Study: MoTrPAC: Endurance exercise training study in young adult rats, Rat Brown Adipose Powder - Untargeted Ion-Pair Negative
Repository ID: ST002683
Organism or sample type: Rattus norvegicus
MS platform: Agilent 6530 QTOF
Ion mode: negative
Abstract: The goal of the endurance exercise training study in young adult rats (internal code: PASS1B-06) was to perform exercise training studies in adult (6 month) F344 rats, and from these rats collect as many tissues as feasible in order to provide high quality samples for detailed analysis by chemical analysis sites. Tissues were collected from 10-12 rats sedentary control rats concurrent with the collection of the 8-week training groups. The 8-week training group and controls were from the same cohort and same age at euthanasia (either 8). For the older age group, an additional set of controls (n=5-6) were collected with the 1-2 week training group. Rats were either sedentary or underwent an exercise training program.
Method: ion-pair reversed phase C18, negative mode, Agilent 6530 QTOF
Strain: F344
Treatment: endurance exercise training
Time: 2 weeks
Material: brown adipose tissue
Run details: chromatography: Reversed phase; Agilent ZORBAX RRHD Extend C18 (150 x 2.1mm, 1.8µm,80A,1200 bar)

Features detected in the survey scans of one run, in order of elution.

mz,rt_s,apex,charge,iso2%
342.173,133,2.7e3,-,-
520.155,133,2.6e3,-,-
683.263,133,2.6e3,-,-
429.098,133,2.4e3,-,-
644.206,133,2.3e3,-,-
519.124,133,2.3e3,-,-
440.124,133,2.2e3,-,-
548.155,133,2.2e3,-,-
689.283,133,2.1e3,-,-
289.184,134,8.6e3,-,-
486.221,134,7.6e3,1,-
436.242,134,6.0e3,-,-
136.107,134,4.9e3,-,-
354.082,134,4.8e3,-,-
512.225,134,4.7e3,1,-
498.174,134,3.4e3,-,-
639.298,134,2.8e3,-,-
633.277,134,2.8e3,-,-
492.239,134,2.7e3,-,-
589.318,134,2.4e3,-,-
179.056,134,2.2e3,-,-
361.140,134,2.2e3,-,-
467.046,134,2.2e3,-,-
469.135,134,2.1e3,-,-
304.103,135,7.0e3,-,-
568.223,135,3.4e3,-,-
665.300,135,2.8e3,-,-
398.062,135,2.6e3,-,-
387.187,135,2.5e3,-,-
451.163,135,2.4e3,-,-
457.180,135,2.2e3,-,-
250.953,135,2.1e3,-,-
551.135,135,2.0e3,-,-
380.090,136,2.7e3,-,-
386.107,136,2.2e3,-,-
513.114,136,2.1e3,-,-
325.042,137,6.2e3,-,-
462.093,137,2.4e3,-,-
290.944,137,2.0e3,-,-
236.003,138,3.8e3,-,-
539.004,138,3.8e3,-,-
476.965,138,2.6e3,-,-
562.991,138,2.4e3,-,-
480.986,139,5.2e3,-,-
326.988,139,3.6e3,-,-
638.977,139,3.0e3,-,-
621.011,139,2.4e3,-,-
206.011,139,2.2e3,-,-
528.070,140,3.9e3,-,-
146.966,140,3.1e3,-,-
610.074,140,2.6e3,-,-
616.094,140,2.5e3,-,-
540.107,140,2.3e3,-,-
611.173,140,2.2e3,-,-
232.870,140,2.1e3,-,-
476.076,140,2.0e3,-,-
452.083,141,9.9e3,1,-
376.099,141,7.3e3,-,-
605.160,141,5.0e3,-,-
550.057,141,2.2e3,-,-
692.077,141,2.1e3,-,-
620.122,141,2.1e3,-,-
114.935,142,6.8e3,-,-
529.176,142,6.3e3,-,-
464.037,142,3.9e3,-,-
547.150,142,3.4e3,-,-
705.135,142,3.3e3,-,-
213.094,142,2.3e3,-,-
701.108,142,2.0e3,-,-
312.070,142,2.0e3,-,-
852.192,142,2.0e3,-,-
523.157,143,9.7e3,-,-
294.095,143,9.2e3,-,-
676.233,143,4.9e3,-,-
218.111,143,4.3e3,-,-
442.156,143,3.8e3,-,-
747.308,143,3.6e3,-,-
374.118,143,3.4e3,-,-
308.046,143,3.3e3,-,-
435.240,143,3.0e3,-,-
390.050,143,3.0e3,-,-
505.084,143,2.7e3,-,-
776.208,143,2.6e3,-,-
687.161,143,2.6e3,-,-
652.146,143,2.2e3,-,-
179.057,143,2.1e3,-,-
535.205,143,2.1e3,-,-
446.167,143,2.1e3,-,-
592.127,143,2.0e3,-,-
448.196,144,1.1e4,1,31
459.126,144,1.0e4,1,42
594.230,144,9.1e3,1,-
423.084,144,8.1e3,-,-
541.130,144,7.8e3,1,57
601.270,144,7.7e3,1,47
671.323,144,7.4e3,1,-
665.304,144,7.2e3,1,-
607.292,144,7.0e3,-,-
612.203,144,6.9e3,1,45
600.250,144,6.7e3,-,-
